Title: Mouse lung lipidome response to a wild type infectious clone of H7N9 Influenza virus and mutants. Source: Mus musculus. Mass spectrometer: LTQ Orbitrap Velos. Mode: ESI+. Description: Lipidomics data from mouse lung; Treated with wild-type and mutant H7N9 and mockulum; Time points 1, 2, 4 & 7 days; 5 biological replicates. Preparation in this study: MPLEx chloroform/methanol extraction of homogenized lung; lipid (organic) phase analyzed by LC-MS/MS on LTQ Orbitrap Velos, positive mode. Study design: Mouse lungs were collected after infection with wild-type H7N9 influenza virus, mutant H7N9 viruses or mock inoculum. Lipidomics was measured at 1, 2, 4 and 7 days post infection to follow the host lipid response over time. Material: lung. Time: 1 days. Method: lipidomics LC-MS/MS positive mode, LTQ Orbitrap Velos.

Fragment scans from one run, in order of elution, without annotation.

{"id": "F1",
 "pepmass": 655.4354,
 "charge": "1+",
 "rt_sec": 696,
 "mz": [341.3238, 470.4192, 543.2726, 545.3201, 595.1701, 597.2986, 599.3192, 610.3736, 637.2446, 638.3227],
 "RelativeIntensity": [20, 22, 14, 100, 24, 29, 77, 18, 23, 20]}

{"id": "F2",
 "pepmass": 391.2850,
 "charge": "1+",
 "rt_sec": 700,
 "mz": [113.0851, 148.9850, 167.0204, 261.1133, 279.0942, 373.2578],
 "RelativeIntensity": [37, 100, 18, 30, 99, 9]}

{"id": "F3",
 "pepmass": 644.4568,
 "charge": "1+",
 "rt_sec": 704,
 "mz": [464.3655, 545.4984, 563.4637, 581.4982, 584.4198, 599.5455, 600.3657, 609.4807, 626.3964, 627.4690],
 "RelativeIntensity": [14, 12, 14, 19, 11, 22, 26, 12, 34, 100]}

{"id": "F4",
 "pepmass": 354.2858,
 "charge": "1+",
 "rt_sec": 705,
 "mz": [103.0761, 175.0446, 309.1787, 336.2955, 337.1989],
 "RelativeIntensity": [100, 68, 5, 12, 32]}

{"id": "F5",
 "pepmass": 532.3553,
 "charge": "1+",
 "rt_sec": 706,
 "mz": [319.1104, 375.1730, 431.2357, 487.2983, 532.3558],
 "RelativeIntensity": [5, 100, 80, 28, 5]}

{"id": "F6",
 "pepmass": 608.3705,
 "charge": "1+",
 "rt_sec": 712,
 "mz": [184.1469, 467.3934, 507.3672, 510.5007, 545.3654, 549.1523, 553.1866, 563.1413, 590.4611, 591.4636],
 "RelativeIntensity": [16, 21, 28, 28, 34, 21, 27, 21, 81, 100]}

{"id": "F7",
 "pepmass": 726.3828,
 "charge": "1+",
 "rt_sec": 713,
 "mz": [341.8937, 541.5056, 623.4403, 627.5557, 628.6160, 667.7430, 681.3907, 690.3246, 708.5359, 709.5802],
 "RelativeIntensity": [32, 37, 41, 31, 41, 100, 36, 47, 75, 45]}

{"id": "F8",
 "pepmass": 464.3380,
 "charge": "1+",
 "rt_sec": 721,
 "mz": [243.1756, 297.1072, 298.0985, 387.2925, 408.1642, 409.1217, 419.2695, 446.2813, 447.1327, 464.3385],
 "RelativeIntensity": [16, 5, 7, 4, 33, 4, 13, 10, 31, 100]}

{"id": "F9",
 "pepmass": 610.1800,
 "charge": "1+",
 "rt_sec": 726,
 "mz": [149.0449, 221.0844, 239.0950, 281.0515, 285.0099, 299.0621, 344.9766, 355.0701, 400.9850, 418.9965],
 "RelativeIntensity": [41, 51, 27, 29, 100, 40, 14, 84, 24, 14]}

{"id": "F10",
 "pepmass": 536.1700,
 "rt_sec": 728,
 "mz": [149.0449, 167.0559, 221.0845, 223.0636, 281.0517, 299.0620, 341.0169, 344.9772, 359.0281, 415.0371],
 "RelativeIntensity": [51, 11, 12, 11, 85, 100, 11, 16, 15, 65]}

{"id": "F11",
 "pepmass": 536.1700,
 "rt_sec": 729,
 "mz": [281.0444, 489.3280, 490.3410, 491.3485, 503.1009, 519.1093],
 "RelativeIntensity": [24, 5, 25, 15, 37, 100]}

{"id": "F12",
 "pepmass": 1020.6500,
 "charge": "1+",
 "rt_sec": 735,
 "mz": [667.5337, 744.0569, 880.6902, 935.9066, 944.9513, 960.6560, 985.5787, 988.5142, 1002.5233, 1003.6697],
 "RelativeIntensity": [19, 34, 17, 17, 14, 32, 18, 17, 100, 31]}

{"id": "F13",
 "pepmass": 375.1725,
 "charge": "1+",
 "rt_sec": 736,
 "mz": [263.0474, 319.1104, 375.1732],
 "RelativeIntensity": [51, 100, 52]}

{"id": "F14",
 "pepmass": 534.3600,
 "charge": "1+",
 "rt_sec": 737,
 "mz": [375.1721, 376.1760, 377.1790, 432.2388, 433.2413, 488.3059, 489.3040, 534.3627],
 "RelativeIntensity": [16, 71, 93, 44, 100, 7, 38, 10]}

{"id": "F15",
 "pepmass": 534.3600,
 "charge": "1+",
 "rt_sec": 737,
 "mz": [432.2861, 433.2550, 488.3927, 489.3098, 489.9364],
 "RelativeIntensity": [11, 17, 32, 100, 5]}

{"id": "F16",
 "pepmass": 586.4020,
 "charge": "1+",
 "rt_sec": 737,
 "mz": [431.3470, 487.3170, 523.2673, 526.3715, 541.4839, 545.3505, 568.3970, 569.4347],
 "RelativeIntensity": [13, 100, 5, 22, 7, 14, 11, 20]}

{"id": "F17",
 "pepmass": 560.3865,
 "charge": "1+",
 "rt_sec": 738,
 "mz": [342.2978, 431.2896, 487.2920, 488.3970, 497.2791, 500.3483, 515.3896, 524.4393, 542.3615, 543.4494],
 "RelativeIntensity": [10, 10, 100, 12, 12, 10, 32, 13, 27, 40]}

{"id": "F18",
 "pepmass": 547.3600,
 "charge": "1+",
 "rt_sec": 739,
 "mz": [362.2612, 405.4094, 487.2687, 488.3684, 489.3907, 501.6708, 502.3178, 529.3139, 530.4575, 547.3610],
 "RelativeIntensity": [5, 8, 18, 7, 5, 9, 100, 21, 11, 14]}

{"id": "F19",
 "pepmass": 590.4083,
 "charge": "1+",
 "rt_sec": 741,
 "mz": [485.2885, 527.2817, 529.3260, 530.3373, 545.3021, 549.2937, 572.3148, 573.3906],
 "RelativeIntensity": [4, 5, 5, 5, 13, 5, 10, 100]}

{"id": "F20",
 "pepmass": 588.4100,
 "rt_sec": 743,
 "mz": [487.4547, 488.3642, 489.4545, 527.3745, 531.2748, 532.2242, 543.3387, 545.3457, 570.4255, 571.5358],
 "RelativeIntensity": [71, 52, 45, 50, 50, 42, 100, 65, 59, 66]}

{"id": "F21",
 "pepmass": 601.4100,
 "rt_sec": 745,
 "mz": [488.4382, 502.4052, 541.4301, 543.3590, 545.2841, 556.3900, 560.0898, 561.1946, 583.4296, 584.4086],
 "RelativeIntensity": [45, 42, 31, 84, 85, 47, 39, 31, 88, 100]}

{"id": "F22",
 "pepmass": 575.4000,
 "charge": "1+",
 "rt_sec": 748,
 "mz": [319.1912, 432.2850, 471.2325, 487.3569, 488.2775, 512.3773, 530.4098, 539.3093, 557.3724, 558.4241],
 "RelativeIntensity": [13, 10, 33, 30, 100, 11, 19, 18, 47, 15]}

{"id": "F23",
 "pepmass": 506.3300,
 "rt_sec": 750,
 "mz": [263.0420, 375.1737, 376.1762, 377.1787, 432.2389, 433.2412, 489.3041],
 "RelativeIntensity": [5, 6, 43, 67, 32, 100, 59]}

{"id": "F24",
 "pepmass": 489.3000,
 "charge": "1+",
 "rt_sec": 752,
 "mz": [320.1132, 321.1158, 375.1711, 376.1760, 377.1791, 433.2427],
 "RelativeIntensity": [17, 17, 13, 63, 100, 15]}

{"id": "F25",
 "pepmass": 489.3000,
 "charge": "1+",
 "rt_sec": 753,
 "mz": [376.2132, 377.2020, 432.2917, 433.2762],
 "RelativeIntensity": [7, 10, 28, 100]}

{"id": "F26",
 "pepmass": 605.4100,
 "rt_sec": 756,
 "mz": [546.3347, 547.3649],
 "RelativeIntensity": [17, 100]}

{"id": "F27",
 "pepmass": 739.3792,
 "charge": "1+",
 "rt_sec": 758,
 "mz": [500.6563, 531.2739, 545.4791, 554.5453, 641.6720, 662.3210, 679.2673, 694.5188, 720.8086, 721.4272],
 "RelativeIntensity": [21, 27, 100, 47, 22, 28, 36, 24, 25, 53]}

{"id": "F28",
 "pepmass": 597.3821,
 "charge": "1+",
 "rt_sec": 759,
 "mz": [534.2418, 539.4385, 540.2782, 541.2432, 551.4421, 552.2812, 553.3415, 579.3602, 580.0361, 581.4514],
 "RelativeIntensity": [58, 28, 28, 28, 48, 100, 33, 78, 66, 25]}

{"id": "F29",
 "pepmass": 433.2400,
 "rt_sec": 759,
 "mz": [98.9843, 208.9529, 210.9499, 244.9980, 320.1130, 321.1150, 376.1747, 377.0914, 377.1796],
 "RelativeIntensity": [100, 8, 11, 6, 7, 11, 4, 4, 11]}

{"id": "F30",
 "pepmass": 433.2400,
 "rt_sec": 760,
 "mz": [208.9001, 275.1146, 318.9631, 320.9187, 322.9171, 376.2610, 377.2087, 415.1009, 416.2809, 433.2403],
 "RelativeIntensity": [5, 6, 5, 42, 25, 31, 100, 10, 4, 7]}

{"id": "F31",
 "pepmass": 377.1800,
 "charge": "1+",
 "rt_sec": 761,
 "mz": [263.0474, 264.0502, 265.0524, 320.1131, 321.1157, 377.1790],
 "RelativeIntensity": [8, 31, 40, 38, 100, 56]}

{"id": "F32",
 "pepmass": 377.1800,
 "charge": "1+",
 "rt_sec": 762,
 "mz": [265.0619, 319.0867, 320.0584, 321.0398, 321.9032, 359.2871],
 "RelativeIntensity": [4, 5, 29, 100, 5, 16]}

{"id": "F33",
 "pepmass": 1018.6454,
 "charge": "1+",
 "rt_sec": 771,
 "mz": [398.4191, 605.6041, 628.5527, 878.7411, 895.6343, 897.5610, 958.3824, 960.6996, 974.3893, 1000.6190],
 "RelativeIntensity": [40, 44, 37, 90, 65, 40, 30, 59, 64, 100]}

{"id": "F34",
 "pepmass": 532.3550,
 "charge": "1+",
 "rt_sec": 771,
 "mz": [319.1094, 375.1725, 431.2350, 487.2976, 532.3550],
 "RelativeIntensity": [4, 100, 75, 26, 4]}

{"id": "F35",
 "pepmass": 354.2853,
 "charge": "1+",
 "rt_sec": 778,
 "mz": [103.0479, 175.0750, 336.3817, 337.2633],
 "RelativeIntensity": [100, 62, 9, 31]}

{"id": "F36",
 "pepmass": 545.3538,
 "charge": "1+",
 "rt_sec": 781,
 "mz": [321.2994, 440.2010, 447.3823, 469.3195, 482.3155, 487.2220, 500.2989, 511.3642, 527.2449, 528.2930],
 "RelativeIntensity": [17, 21, 18, 20, 60, 30, 49, 17, 100, 36]}

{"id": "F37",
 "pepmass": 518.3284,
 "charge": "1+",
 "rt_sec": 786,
 "mz": [183.9962, 500.2960, 501.2421],
 "RelativeIntensity": [22, 100, 20]}

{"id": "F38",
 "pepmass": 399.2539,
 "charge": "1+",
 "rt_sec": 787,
 "mz": [129.0534, 198.9932, 255.0912, 273.2305, 296.2651, 299.1096, 299.9206, 381.1867],
 "RelativeIntensity": [6, 15, 39, 7, 7, 100, 4, 8]}

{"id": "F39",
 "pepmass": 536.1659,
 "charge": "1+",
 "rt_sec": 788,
 "mz": [149.0450, 167.0555, 221.0846, 223.0636, 281.0515, 299.0621, 341.0180, 344.9766, 359.0288, 415.0371],
 "RelativeIntensity": [55, 13, 12, 10, 77, 100, 10, 23, 16, 48]}

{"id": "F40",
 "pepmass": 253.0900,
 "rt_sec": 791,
 "mz": [168.9517, 179.1864, 193.1254, 195.0733, 197.2459, 207.1508, 211.0924, 217.2019, 225.2284, 235.1043],
 "RelativeIntensity": [6, 13, 13, 26, 7, 13, 41, 15, 7, 100]}

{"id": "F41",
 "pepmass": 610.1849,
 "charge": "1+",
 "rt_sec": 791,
 "mz": [149.0451, 221.0847, 239.0951, 281.0515, 285.0102, 299.0625, 355.0705, 400.9848, 415.0376, 418.9963],
 "RelativeIntensity": [15, 27, 13, 15, 31, 19, 100, 12, 9, 6]}

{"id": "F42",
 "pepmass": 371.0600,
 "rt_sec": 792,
 "mz": [116.9683, 195.0362, 268.9501, 310.9976, 329.0080, 371.0555],
 "RelativeIntensity": [14, 100, 7, 10, 11, 6]}

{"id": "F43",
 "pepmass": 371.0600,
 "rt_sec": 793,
 "mz": [111.1208, 129.0092, 147.0052, 195.0278, 241.1844, 259.1726, 311.1500, 329.1082, 353.1772, 355.1825],
 "RelativeIntensity": [9, 30, 28, 10, 37, 100, 9, 70, 24, 35]}

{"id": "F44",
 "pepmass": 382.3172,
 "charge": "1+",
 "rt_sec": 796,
 "mz": [103.0815, 175.0464, 322.2362, 323.2499, 337.1754, 364.3522, 365.3399],
 "RelativeIntensity": [100, 46, 10, 5, 64, 31, 17]}

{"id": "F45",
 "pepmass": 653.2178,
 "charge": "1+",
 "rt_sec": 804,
 "mz": [184.0473, 201.2320, 369.2529, 468.4130, 537.5747, 577.4523, 593.3712, 634.6783, 635.5392, 636.8000],
 "RelativeIntensity": [23, 15, 22, 52, 14, 40, 27, 28, 100, 23]}

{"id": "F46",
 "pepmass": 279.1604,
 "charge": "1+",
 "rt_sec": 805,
 "mz": [148.9328, 167.0911, 205.0277, 223.1356, 243.1821, 261.1333],
 "RelativeIntensity": [22, 5, 100, 5, 8, 29]}

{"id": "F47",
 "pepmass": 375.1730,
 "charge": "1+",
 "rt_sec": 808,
 "mz": [263.0471, 319.1100, 375.1728],
 "RelativeIntensity": [48, 100, 50]}

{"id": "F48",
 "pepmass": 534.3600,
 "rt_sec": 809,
 "mz": [375.1721, 376.1756, 377.1786, 431.2332, 432.2386, 433.2411, 488.3008, 489.3042, 534.3622],
 "RelativeIntensity": [9, 44, 55, 4, 45, 100, 11, 68, 28]}

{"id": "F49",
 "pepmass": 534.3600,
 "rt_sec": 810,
 "mz": [432.2706, 433.2413, 488.3303, 489.3260, 489.9434, 516.3829],
 "RelativeIntensity": [11, 17, 20, 100, 6, 4]}

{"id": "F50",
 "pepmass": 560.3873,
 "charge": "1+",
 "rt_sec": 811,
 "mz": [174.9917, 430.4206, 441.1334, 451.1980, 479.2850, 487.3552, 497.3898, 515.4652, 542.4639, 543.4529],
 "RelativeIntensity": [10, 11, 15, 10, 11, 13, 18, 100, 38, 51]}

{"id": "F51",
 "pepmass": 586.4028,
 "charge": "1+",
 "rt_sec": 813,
 "mz": [431.2633, 487.3558, 511.2655, 523.4063, 526.2336, 541.4062, 550.9252, 551.5351, 568.3786, 569.5154],
 "RelativeIntensity": [7, 23, 7, 28, 6, 23, 8, 11, 13, 100]}

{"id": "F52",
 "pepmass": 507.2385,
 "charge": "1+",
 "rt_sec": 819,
 "mz": [194.9942, 409.3553, 444.2585, 447.2673, 449.2860, 462.1305, 463.0954, 471.3588, 489.1807, 490.2818],
 "RelativeIntensity": [20, 4, 6, 5, 8, 15, 5, 8, 54, 100]}

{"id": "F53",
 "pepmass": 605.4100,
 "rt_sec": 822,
 "mz": [265.2640, 546.3798, 547.3796, 587.3840],
 "RelativeIntensity": [9, 18, 100, 5]}

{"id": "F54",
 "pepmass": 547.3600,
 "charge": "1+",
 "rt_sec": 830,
 "mz": [362.3228, 405.3885, 442.3158, 487.2653, 488.3540, 501.4287, 502.3341, 505.3367, 529.3520, 530.4359],
 "RelativeIntensity": [9, 5, 4, 24, 7, 6, 48, 4, 50, 100]}

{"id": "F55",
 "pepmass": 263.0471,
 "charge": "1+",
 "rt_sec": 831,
 "mz": [179.0927, 203.1589, 205.1420, 207.0083, 217.1831, 219.0252, 221.0085, 235.1407, 245.1300, 246.1605],
 "RelativeIntensity": [8, 8, 16, 8, 8, 7, 13, 8, 100, 9]}

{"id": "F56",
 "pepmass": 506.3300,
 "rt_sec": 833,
 "mz": [184.0730, 375.1773, 376.1748, 377.1791, 432.2383, 433.2411, 489.3042],
 "RelativeIntensity": [8, 7, 50, 74, 27, 100, 57]}

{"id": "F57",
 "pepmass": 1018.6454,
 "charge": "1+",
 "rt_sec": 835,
 "mz": [531.4263, 532.3667, 783.6460, 800.4210, 904.4652, 920.8191, 974.2639, 977.1481, 996.9064, 1000.6741],
 "RelativeIntensity": [94, 100, 5, 5, 5, 7, 15, 11, 5, 7]}

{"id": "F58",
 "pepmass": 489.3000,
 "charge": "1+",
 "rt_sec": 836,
 "mz": [263.0446, 264.0503, 265.0523, 319.1094, 320.1129, 321.1154, 353.2490, 375.1726, 376.1756, 377.1786],
 "RelativeIntensity": [9, 17, 9, 18, 53, 61, 11, 13, 61, 100]}

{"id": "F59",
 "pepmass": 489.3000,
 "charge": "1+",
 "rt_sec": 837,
 "mz": [376.1693, 377.1762, 432.2967, 433.2360, 433.9023],
 "RelativeIntensity": [7, 11, 31, 100, 5]}

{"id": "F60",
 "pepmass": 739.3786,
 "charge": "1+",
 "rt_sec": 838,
 "mz": [531.2666, 545.4837, 554.6465, 609.4545, 621.7990, 641.6409, 679.3883, 683.4147, 712.3141, 721.6605],
 "RelativeIntensity": [38, 34, 39, 43, 37, 60, 34, 100, 34, 97]}

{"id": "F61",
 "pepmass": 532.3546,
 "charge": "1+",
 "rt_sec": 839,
 "mz": [319.1104, 375.1730, 431.2356, 487.2980, 532.3561],
 "RelativeIntensity": [4, 100, 80, 28, 5]}

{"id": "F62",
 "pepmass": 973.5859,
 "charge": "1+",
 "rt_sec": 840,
 "mz": [319.0611, 375.1318, 431.2479, 487.2779],
 "RelativeIntensity": [8, 56, 40, 100]}

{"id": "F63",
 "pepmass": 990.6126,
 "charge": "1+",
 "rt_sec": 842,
 "mz": [431.3238, 432.3538, 448.4410, 488.3612, 495.4005, 503.3019, 504.4377, 902.6304, 934.6656, 972.8319],
 "RelativeIntensity": [49, 62, 86, 67, 52, 59, 100, 54, 64, 99]}

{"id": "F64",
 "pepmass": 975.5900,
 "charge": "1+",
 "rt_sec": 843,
 "mz": [319.0692, 375.1427, 376.1779, 377.1826, 431.2016, 432.2136, 433.2517, 487.2667, 488.2893, 489.2702],
 "RelativeIntensity": [12, 52, 51, 21, 36, 42, 16, 64, 100, 63]}

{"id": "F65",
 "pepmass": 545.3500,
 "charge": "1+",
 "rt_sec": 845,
 "mz": [184.0886, 185.1317, 526.5032, 527.4077],
 "RelativeIntensity": [100, 23, 24, 91]}

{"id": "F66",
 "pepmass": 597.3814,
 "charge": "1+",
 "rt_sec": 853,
 "mz": [184.1041, 454.3606, 521.3088, 534.3900, 537.0193, 541.2590, 552.4476, 579.3644, 580.2565, 588.7652],
 "RelativeIntensity": [19, 29, 20, 46, 34, 40, 82, 100, 27, 23]}

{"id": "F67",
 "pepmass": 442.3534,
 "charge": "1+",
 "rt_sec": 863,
 "mz": [144.9650, 221.1679, 239.2257, 245.2798, 263.2505, 271.2428, 379.3365, 383.3375, 397.3121, 424.2488],
 "RelativeIntensity": [43, 24, 95, 25, 17, 25, 23, 74, 100, 23]}

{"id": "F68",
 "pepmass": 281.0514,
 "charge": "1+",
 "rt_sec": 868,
 "mz": [161.0718, 165.1758, 193.1152, 207.0542, 221.0655, 235.2321, 245.1628, 253.2273, 263.1709, 263.9208],
 "RelativeIntensity": [4, 5, 5, 6, 31, 11, 19, 5, 100, 7]}

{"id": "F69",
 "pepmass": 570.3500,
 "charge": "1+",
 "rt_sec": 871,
 "mz": [104.1073, 105.1106, 184.0737, 185.0774, 186.0781, 509.2048, 552.3365, 570.3466],
 "RelativeIntensity": [53, 15, 100, 34, 19, 5, 10, 14]}

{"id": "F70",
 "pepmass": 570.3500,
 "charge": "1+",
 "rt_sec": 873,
 "mz": [184.0148, 184.9972, 509.2051, 550.4639, 552.3671, 553.4047],
 "RelativeIntensity": [11, 5, 5, 4, 100, 11]}

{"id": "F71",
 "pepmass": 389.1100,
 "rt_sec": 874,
 "mz": [99.8982, 117.0532, 148.1366, 149.0226, 209.0898, 333.0888, 333.1370, 346.3433, 351.8621],
 "RelativeIntensity": [23, 23, 25, 29, 24, 100, 92, 28, 30]}

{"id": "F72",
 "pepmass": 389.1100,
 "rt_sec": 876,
 "mz": [173.1076, 297.2026, 326.1750, 332.0147, 333.1097, 343.2643, 344.1884, 353.3929, 371.3203, 372.2778],
 "RelativeIntensity": [11, 22, 10, 32, 74, 17, 45, 14, 100, 10]}

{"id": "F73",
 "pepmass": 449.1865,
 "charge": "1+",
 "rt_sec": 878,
 "mz": [146.8750, 154.9878, 242.9316, 243.9229, 313.2561, 314.2727, 405.1769, 418.2061, 432.3032, 433.2783],
 "RelativeIntensity": [9, 8, 100, 53, 47, 54, 46, 42, 22, 11]}

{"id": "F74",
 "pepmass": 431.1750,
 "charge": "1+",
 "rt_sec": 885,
 "mz": [215.0741, 241.1686, 271.1882, 279.0975, 318.9823, 320.9061, 335.1881, 343.0528, 353.1335, 375.1184],
 "RelativeIntensity": [11, 11, 28, 14, 29, 21, 82, 6, 6, 100]}

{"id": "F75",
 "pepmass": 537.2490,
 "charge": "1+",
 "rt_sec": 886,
 "mz": [149.0450, 167.0556, 184.0732, 281.0516, 282.0519, 299.0622, 300.0628, 345.9771, 360.0298, 416.0375],
 "RelativeIntensity": [80, 20, 25, 69, 76, 95, 100, 23, 23, 70]}

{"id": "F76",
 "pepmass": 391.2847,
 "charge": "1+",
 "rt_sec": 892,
 "mz": [113.0631, 148.9651, 167.0535, 261.0364, 278.3335, 279.1257, 373.3496],
 "RelativeIntensity": [40, 100, 18, 27, 6, 93, 7]}

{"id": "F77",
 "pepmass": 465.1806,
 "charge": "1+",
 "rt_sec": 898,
 "mz": [117.0104, 313.1208, 321.0294, 331.1311, 369.1835, 377.0920, 387.1939, 409.1184, 433.1544, 465.1827],
 "RelativeIntensity": [5, 4, 7, 100, 15, 36, 50, 9, 82, 12]}

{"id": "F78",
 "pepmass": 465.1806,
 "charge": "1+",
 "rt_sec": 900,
 "mz": [387.2089, 409.1566, 433.1804, 447.3438, 448.2119],
 "RelativeIntensity": [66, 19, 100, 4, 5]}

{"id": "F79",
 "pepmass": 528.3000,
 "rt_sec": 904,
 "mz": [385.2728, 386.2857, 387.2546, 508.3230, 510.2844],
 "RelativeIntensity": [6, 5, 27, 4, 100]}

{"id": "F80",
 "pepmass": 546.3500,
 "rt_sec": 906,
 "mz": [104.1072, 105.1105, 184.0734, 185.0771, 186.0779, 485.2042, 528.3358, 546.3460],
 "RelativeIntensity": [55, 16, 100, 39, 25, 4, 12, 31]}

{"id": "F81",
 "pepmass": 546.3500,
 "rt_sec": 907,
 "mz": [183.9799, 185.0172, 185.9886, 501.1745, 527.3470, 528.3669, 529.3525],
 "RelativeIntensity": [21, 7, 4, 7, 36, 100, 72]}

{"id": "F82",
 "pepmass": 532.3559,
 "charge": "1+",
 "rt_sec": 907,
 "mz": [319.1102, 375.1725, 431.2350, 487.2976],
 "RelativeIntensity": [5, 100, 64, 20]}

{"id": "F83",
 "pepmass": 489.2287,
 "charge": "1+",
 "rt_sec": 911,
 "mz": [377.3023, 401.1480, 429.1185, 431.2992, 432.2345, 433.2405, 445.3203, 471.3746, 472.2823, 480.9813],
 "RelativeIntensity": [32, 26, 33, 43, 53, 100, 21, 45, 47, 39]}

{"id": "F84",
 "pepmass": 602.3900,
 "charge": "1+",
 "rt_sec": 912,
 "mz": [521.4300, 539.2685, 542.4563, 543.2029, 544.3015, 557.3574, 572.2441, 584.3136, 585.4575, 593.8455],
 "RelativeIntensity": [6, 14, 11, 25, 100, 9, 6, 31, 16, 11]}

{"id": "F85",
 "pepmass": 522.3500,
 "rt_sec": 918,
 "mz": [104.1072, 105.1104, 184.0734, 185.0770, 186.0778, 504.3353, 522.3463],
 "RelativeIntensity": [41, 13, 100, 34, 23, 6, 10]}

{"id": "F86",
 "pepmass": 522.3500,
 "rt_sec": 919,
 "mz": [183.9963, 184.9886, 185.9966, 503.3610, 504.3333],
 "RelativeIntensity": [23, 8, 5, 48, 100]}

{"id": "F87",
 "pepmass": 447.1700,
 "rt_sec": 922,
 "mz": [141.0556, 215.0491, 223.0018, 258.9501, 271.1482, 279.0440, 289.0907, 335.0912, 391.0675, 431.0714],
 "RelativeIntensity": [11, 9, 8, 13, 19, 21, 13, 100, 96, 20]}

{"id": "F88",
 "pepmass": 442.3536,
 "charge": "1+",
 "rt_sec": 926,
 "mz": [145.0114, 239.1914, 242.1236, 270.2126, 271.1056, 379.2682, 383.3106, 397.2629, 424.3393, 425.3430],
 "RelativeIntensity": [11, 23, 8, 10, 23, 16, 22, 100, 28, 11]}

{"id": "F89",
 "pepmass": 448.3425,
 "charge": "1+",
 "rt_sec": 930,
 "mz": [157.0007, 242.9719, 269.2208, 270.2748, 306.2115, 389.3605, 390.2583, 393.1434, 431.3860, 448.3394],
 "RelativeIntensity": [10, 23, 11, 14, 8, 12, 23, 11, 11, 100]}

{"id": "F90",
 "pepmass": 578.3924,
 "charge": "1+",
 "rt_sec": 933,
 "mz": [437.3121, 480.3277, 497.3287, 515.3846, 518.9708, 520.3472, 522.3922, 533.2869, 560.3384, 561.3488],
 "RelativeIntensity": [23, 21, 18, 34, 23, 100, 16, 38, 82, 22]}

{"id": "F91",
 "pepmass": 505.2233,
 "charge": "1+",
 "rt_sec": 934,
 "mz": [362.3383, 363.3116, 364.3018, 444.3708, 445.2981, 446.2865, 485.3232, 486.3944, 487.3249, 488.3064],
 "RelativeIntensity": [8, 6, 20, 6, 8, 4, 11, 4, 94, 100]}

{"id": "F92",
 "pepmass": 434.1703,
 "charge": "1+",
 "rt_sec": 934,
 "mz": [98.9844, 100.1125, 115.1310, 208.9517, 210.9495, 212.1301, 244.9993, 245.9992, 278.9966, 402.1609],
 "RelativeIntensity": [100, 14, 6, 9, 15, 6, 8, 7, 6, 6]}

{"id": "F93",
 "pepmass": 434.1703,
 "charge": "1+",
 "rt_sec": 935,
 "mz": [123.1581, 297.0641, 322.9138, 353.3191, 371.1389, 378.1080, 389.0240, 415.3662, 416.3795, 417.3115],
 "RelativeIntensity": [8, 15, 25, 9, 26, 12, 100, 7, 18, 9]}

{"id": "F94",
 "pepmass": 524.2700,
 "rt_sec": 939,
 "mz": [339.2672, 463.2204, 464.2633, 481.2435, 482.2144, 505.3484, 506.3092],
 "RelativeIntensity": [6, 100, 7, 87, 7, 5, 34]}

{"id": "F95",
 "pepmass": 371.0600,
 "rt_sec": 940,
 "mz": [128.9913, 146.9731, 194.9729, 241.0246, 259.1270, 294.9668, 311.1045, 328.9532, 353.1351, 355.0213],
 "RelativeIntensity": [13, 14, 21, 23, 60, 14, 9, 100, 29, 42]}

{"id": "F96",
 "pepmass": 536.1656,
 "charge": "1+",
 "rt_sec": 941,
 "mz": [104.1072, 149.0451, 167.0555, 184.0734, 221.0844, 281.0516, 299.0622, 344.9767, 359.0290, 415.0372],
 "RelativeIntensity": [17, 56, 11, 36, 12, 75, 100, 23, 16, 44]}

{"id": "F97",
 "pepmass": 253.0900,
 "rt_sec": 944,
 "mz": [123.0219, 151.1937, 177.0643, 193.0833, 195.0194, 197.1009, 207.1775, 210.9675, 217.2003, 235.1377],
 "RelativeIntensity": [6, 6, 7, 14, 39, 8, 15, 33, 21, 100]}

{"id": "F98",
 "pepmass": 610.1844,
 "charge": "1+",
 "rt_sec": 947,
 "mz": [149.0450, 184.0734, 221.0843, 239.0951, 281.0514, 285.0099, 299.0620, 355.0702, 400.9850, 415.0368],
 "RelativeIntensity": [22, 36, 33, 16, 17, 40, 22, 100, 13, 9]}

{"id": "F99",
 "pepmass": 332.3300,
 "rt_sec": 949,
 "mz": [119.0204, 212.2004, 214.1833, 269.2063, 287.0806, 314.2950, 315.1399],
 "RelativeIntensity": [79, 100, 27, 5, 17, 5, 6]}

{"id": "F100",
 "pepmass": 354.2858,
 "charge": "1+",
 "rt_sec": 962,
 "mz": [103.0300, 175.0855, 309.3183, 336.1552, 337.2346],
 "RelativeIntensity": [100, 70, 6, 11, 32]}
